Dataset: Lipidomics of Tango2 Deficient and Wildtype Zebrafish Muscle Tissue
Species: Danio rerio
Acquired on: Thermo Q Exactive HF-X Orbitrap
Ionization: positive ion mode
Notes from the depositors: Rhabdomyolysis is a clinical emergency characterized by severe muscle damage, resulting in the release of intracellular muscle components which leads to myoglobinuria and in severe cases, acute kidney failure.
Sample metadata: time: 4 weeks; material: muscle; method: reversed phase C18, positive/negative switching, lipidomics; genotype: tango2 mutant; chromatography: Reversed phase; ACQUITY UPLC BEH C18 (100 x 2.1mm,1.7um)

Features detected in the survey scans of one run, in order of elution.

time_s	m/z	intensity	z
591	1684.188	8.6e6	1
591	354.279	7.5e6	-
591	786.503	6.9e6	-
591	1698.200	4.5e6	-
591	282.279	4.0e6	-
591	236.237	3.9e6	-
592	1572.103	5.6e7	1
592	1546.085	4.9e7	1
592	1502.120	4.4e7	1
592	1496.071	3.7e7	1
592	1534.078	1.0e7	1
593	1584.099	3.4e7	1
593	1522.089	3.0e7	-
593	1598.120	2.7e7	-
593	1409.104	1.1e7	1
594	1611.121	2.5e7	-
594	1513.052	9.3e6	-
594	774.543	5.6e6	-
596	1406.146	7.1e7	1
596	1654.181	4.0e7	1
596	888.612	2.8e7	1
596	844.618	1.0e7	-
596	1624.150	8.9e6	-
596	1486.035	8.4e6	1
596	1469.138	6.1e6	-
596	520.509	5.1e6	-
597	716.559	4.8e7	1
597	848.614	3.6e7	1
597	1563.160	2.5e7	-
597	685.565	2.4e7	1
597	1509.141	1.8e7	1
597	862.623	1.5e7	-
597	359.258	1.2e7	-
597	581.494	1.1e7	-
597	1448.119	9.6e6	1
597	364.261	7.3e6	-
597	264.269	7.1e6	-
597	607.509	6.9e6	1
597	678.546	6.7e6	-
597	1454.062	6.0e6	1
597	1055.299	5.5e6	-
597	226.120	5.1e6	-
597	1680.197	4.7e6	-
598	816.554	8.3e7	1
598	752.523	6.8e7	1
598	748.528	6.5e7	1
598	1584.165	4.0e7	1
598	842.569	3.9e7	1
598	1474.130	3.7e7	1
598	675.536	3.3e7	1
598	611.504	3.1e7	1
598	983.876	2.9e7	1
598	778.575	2.6e7	-
598	698.557	2.5e7	1
598	1672.193	2.4e7	1
598	1660.192	1.9e7	1
598	826.552	1.8e7	1
598	1595.180	1.5e7	-
598	864.611	1.4e7	1
598	1634.180	1.4e7	1
598	701.551	1.3e7	-
598	728.524	1.2e7	-
598	1480.072	1.0e7	1
598	1535.155	9.0e6	-
598	963.907	8.8e6	1
598	587.505	8.4e6	-
598	1686.201	5.9e6	-
598	665.599	5.2e6	-
598	787.532	4.9e6	-
599	1500.140	4.9e7	1
599	754.575	4.0e7	1
599	816.593	1.8e7	1
599	1497.218	1.7e7	-
599	774.602	1.4e7	1
599	426.810	1.1e7	-
599	1506.090	8.0e6	1
599	862.560	5.4e6	-
599	640.537	4.3e6	-
600	764.577	7.0e6	-
602	1595.102	2.5e7	1
602	1621.120	1.2e7	-
602	520.340	5.8e6	-
602	606.508	4.9e6	-
602	311.258	4.0e6	-
603	910.633	2.0e7	1
603	496.340	7.0e6	-
604	887.565	5.5e7	1
604	904.592	4.6e7	1
604	1645.122	3.1e7	1
604	1723.104	2.0e7	1
604	1775.129	1.3e7	-
604	1671.141	1.3e7	-
604	341.305	1.1e7	-
604	522.598	6.2e6	-
605	1478.119	7.9e7	1
605	928.644	1.2e7	1
605	909.548	8.3e6	-
605	1622.138	5.3e6	-
607	1498.088	1.4e7	1
607	1536.099	1.4e7	1
607	1653.095	1.2e7	1
607	1486.088	6.1e6	-
607	1662.199	5.1e6	-
607	1660.194	4.8e6	-
608	1512.140	8.2e7	1
608	599.504	8.0e7	1
608	1515.154	1.4e7	-
608	1603.078	9.2e6	-
608	690.508	7.0e6	-
608	549.488	6.7e6	-
608	1614.073	6.3e6	-
609	1588.175	7.0e7	1
609	1538.157	7.0e7	1
609	861.620	6.2e7	-
609	749.587	4.0e7	1
609	1614.181	3.3e7	1
609	1548.103	1.3e7	-
609	1598.161	1.2e7	1
609	1694.215	1.0e7	1
609	1652.205	9.5e6	1
609	1624.177	9.1e6	1
609	1686.207	6.8e6	1
609	1203.337	3.8e6	-
610	577.519	8.0e7	1
610	1626.187	7.6e7	1
610	878.627	6.5e7	1
610	682.563	5.4e7	1
610	1524.139	4.3e7	-
610	615.499	3.0e7	1
610	825.618	2.4e7	-
610	632.526	2.0e7	-
610	520.509	1.7e7	1
610	264.269	1.7e7	-
610	700.573	1.3e7	1
610	1509.176	9.4e6	1
610	597.488	9.0e6	-
610	1673.086	7.4e6	-
610	890.628	7.0e6	-
610	705.562	5.0e6	-
612	1630.185	4.8e7	1
612	936.649	1.6e7	1
612	1533.169	1.2e7	1
612	1609.187	7.5e6	-
612	776.607	7.5e6	-
612	335.258	6.8e6	-
612	1712.217	5.1e6	-
612	1523.165	3.8e6	-
612	876.612	3.7e6	-
613	1526.170	3.8e7	-
613	1549.176	2.8e7	-
613	1668.199	2.2e7	1
613	1654.193	1.5e7	1
613	844.622	1.5e7	1
613	669.545	1.4e7	1
613	830.569	1.2e7	1
613	1475.161	8.5e6	-
613	863.565	7.2e6	1
614	1528.138	7.1e7	1
614	603.535	6.0e7	1
614	736.528	4.7e7	1
614	1558.115	2.7e7	-
614	1501.168	2.4e7	1
614	1584.069	1.9e7	1
614	1611.084	1.1e7	-
614	1463.155	1.0e7	-
614	1485.059	7.7e6	-
614	1587.103	7.3e6	-
614	737.574	7.2e6	-
614	824.543	6.7e6	-
614	880.591	4.2e6	-
615	607.509	6.9e7	1
615	1496.046	6.6e7	1
615	385.274	5.6e7	1
615	1522.065	4.0e7	1
615	364.261	2.8e7	1
615	804.553	1.8e7	1
615	712.573	1.4e7	1
615	1452.100	1.2e7	1
615	663.534	9.2e6	-
615	770.510	8.3e6	-
615	508.283	8.0e6	1
615	1461.140	7.8e6	-
615	664.538	6.6e6	-
615	1470.084	5.8e6	-
615	1610.082	5.4e6	-
615	538.520	5.3e6	-
615	595.509	4.9e6	-
616	804.591	6.9e7	1
616	1537.197	4.9e7	-
616	1526.063	4.3e7	1
616	1440.102	3.0e7	1
616	633.525	2.6e7	1
616	1534.115	2.1e7	-
616	1490.056	1.9e7	1
616	266.284	1.8e7	-
616	1464.044	1.8e7	1
616	1495.089	1.7e7	-
616	1553.070	1.7e7	-
616	1473.163	1.7e7	-
616	868.586	1.4e7	1
616	1487.157	1.1e7	1
616	727.568	8.4e6	1
616	556.530	8.4e6	1
616	390.277	8.1e6	-
616	1511.172	8.0e6	-
616	1548.084	7.5e6	1
616	1425.135	7.4e6	-
616	354.279	7.1e6	-
616	292.300	5.2e6	-
616	690.543	5.2e6	-
618	716.523	8.1e7	1
618	575.504	6.6e7	1
618	271.313	5.3e7	1
618	752.608	3.0e7	-
618	1499.176	2.6e7	1
618	682.540	1.9e7	1
618	1563.110	1.6e7	-
618	665.514	1.6e7	1
618	337.274	1.4e7	1
618	1451.145	1.1e7	-
618	495.527	9.9e6	-
618	531.548	8.4e6	-
618	512.531	6.5e6	-
618	289.323	5.6e6	-
618	270.306	5.5e6	-
618	1614.080	5.4e6	-
619	928.643	6.5e6	-
619	506.493	6.2e6	-
620	704.556	3.2e7	1
620	730.574	2.7e7	1
620	1551.125	2.6e7	-
620	1476.141	1.7e7	1
620	1515.065	1.1e7	-
620	1598.185	1.1e7	1
620	795.571	8.6e6	-
620	1450.129	6.2e6	-
620	1128.318	5.8e6	-
620	912.648	4.9e6	-
621	1538.112	3.9e7	1
621	962.665	2.9e7	1
621	1464.143	2.5e7	1
621	812.546	2.4e7	1
621	1512.096	2.2e7	1
621	1586.186	1.9e7	1
621	1490.165	1.7e7	1
621	1508.064	1.4e7	1
621	800.561	1.2e7	1
621	1503.161	1.2e7	-
621	1438.124	1.1e7	-
621	1624.192	6.9e6	1
621	641.514	6.8e6	-
621	762.531	6.7e6	-
621	1482.061	5.7e6	-
621	1131.316	4.1e6	-
622	1540.175	8.5e7	1
622	820.622	6.2e7	1
622	609.525	5.2e7	1
622	1566.181	4.8e7	-
622	756.591	4.7e7	1
622	813.614	4.0e7	-
622	755.541	3.1e7	-
622	1516.076	2.9e7	1
622	777.562	1.9e7	-
622	1604.085	1.8e7	1
622	635.540	1.5e7	1
622	341.305	1.3e7	-
622	1573.153	1.1e7	-
622	788.516	9.0e6	-
622	589.483	6.0e6	-
622	738.537	5.5e6	-
622	313.274	5.2e6	-
624	848.617	8.3e7	1
624	1552.172	7.8e7	1
624	1578.187	7.5e7	1
624	1574.195	5.3e7	1
624	904.643	5.2e7	1
624	1514.162	5.1e7	1
624	1536.186	3.0e7	1
624	1526.162	3.0e7	1
624	1562.194	2.9e7	1
624	1591.190	2.8e7	-
624	1558.080	2.1e7	1
624	1612.202	2.0e7	1
624	1616.196	2.0e7	-
624	1486.167	1.6e7	1
624	704.580	5.6e6	-
624	339.289	5.6e6	-
624	1498.165	4.9e6	-
624	383.148	4.7e6	-
624	615.527	4.1e6	-
624	606.510	3.9e6	-
625	629.551	3.3e7	1
625	826.633	2.4e7	1
625	1674.216	2.2e7	1
625	1667.218	1.6e7	-
625	1649.203	7.1e6	1
625	1721.234	6.4e6	-
625	536.504	4.8e6	-
625	1638.189	4.3e6	-
626	1618.183	7.8e7	1
626	1600.127	4.8e7	1
626	742.575	1.7e7	1
626	1639.190	8.1e6	-
626	1056.297	6.2e6	-
626	889.580	5.1e6	-
627	1632.199	7.2e7	1
627	1626.161	2.9e7	1
627	856.584	2.4e7	1
627	1652.206	2.1e7	1
627	1589.136	7.1e6	-
627	1611.185	7.1e6	-
627	872.558	6.3e6	-
629	769.556	1.9e7	1
629	1585.135	1.7e7	1
629	1547.172	9.1e6	-
629	1130.318	6.7e6	-
629	1529.070	6.0e6	-
629	1722.240	4.3e6	-
630	1697.229	4.1e7	1
630	641.551	1.7e7	1
630	1598.144	1.7e7	1
630	866.627	1.3e7	1
630	1514.112	7.8e6	1
631	570.547	5.6e7	1
631	711.567	5.2e7	1
631	621.525	3.8e7	1
631	886.633	3.2e7	1
631	1504.066	2.3e7	1
631	385.274	2.1e7	1
631	1512.077	2.1e7	1
631	1486.066	2.0e7	1
631	378.277	1.7e7	-
631	1525.079	1.6e7	-
631	1517.074	1.5e7	-
631	1535.103	1.2e7	-
631	1467.057	1.2e7	-
631	387.290	9.4e6	-
631	1473.100	8.2e6	-
631	640.539	8.1e6	-
631	266.284	7.0e6	-
631	1498.100	5.5e6	-
631	1204.335	3.8e6	-
632	613.519	6.0e7	1
632	776.560	4.7e7	1
632	780.591	3.8e7	1
632	719.608	3.3e7	1
632	583.509	2.3e7	1
632	1481.146	1.5e7	-
632	361.274	1.5e7	-
632	922.654	1.4e7	1
632	364.261	1.3e7	-
632	1484.099	1.2e7	-
632	563.503	1.1e7	-
632	1500.090	9.9e6	-
632	1523.119	8.9e6	-
632	218.815	7.7e6	-
632	280.300	7.5e6	-
632	668.619	6.8e6	-
632	1549.135	6.3e6	-
632	390.277	5.4e6	-
632	1479.061	5.4e6	-
632	830.569	3.6e6	-
633	730.539	3.5e7	1
633	589.520	2.5e7	1
633	1612.203	1.6e7	-
633	1636.217	1.2e7	1
633	665.550	1.0e7	-
633	704.524	9.3e6	1
633	251.047	8.8e6	-
633	827.668	8.5e6	-
633	242.284	7.7e6	-
633	552.536	6.0e6	-
633	1426.392	3.6e6	-
635	439.204	6.1e7	1
635	1325.903	5.7e7	1
635	836.546	5.4e7	-
635	1567.189	4.3e7	-
635	327.078	3.5e7	1
635	680.480	3.0e7	1
635	383.140	2.2e7	-
635	1600.200	2.0e7	1
635	788.545	2.0e7	1
635	1626.214	1.5e7	-
635	1660.223	1.5e7	1
635	723.511	1.3e7	-
635	591.536	1.3e7	1
635	850.560	1.1e7	1
635	766.577	1.0e7	-
635	1688.223	9.5e6	1
635	1129.319	5.4e6	-
635	874.635	5.1e6	-
635	771.573	4.8e6	-
636	838.559	6.4e7	1
636	846.638	5.8e7	1
636	706.575	4.1e7	1
636	1504.174	3.8e7	1
636	888.647	2.1e7	-
636	763.633	1.7e7	-
636	1682.231	1.4e7	1
636	1639.214	1.0e7	-
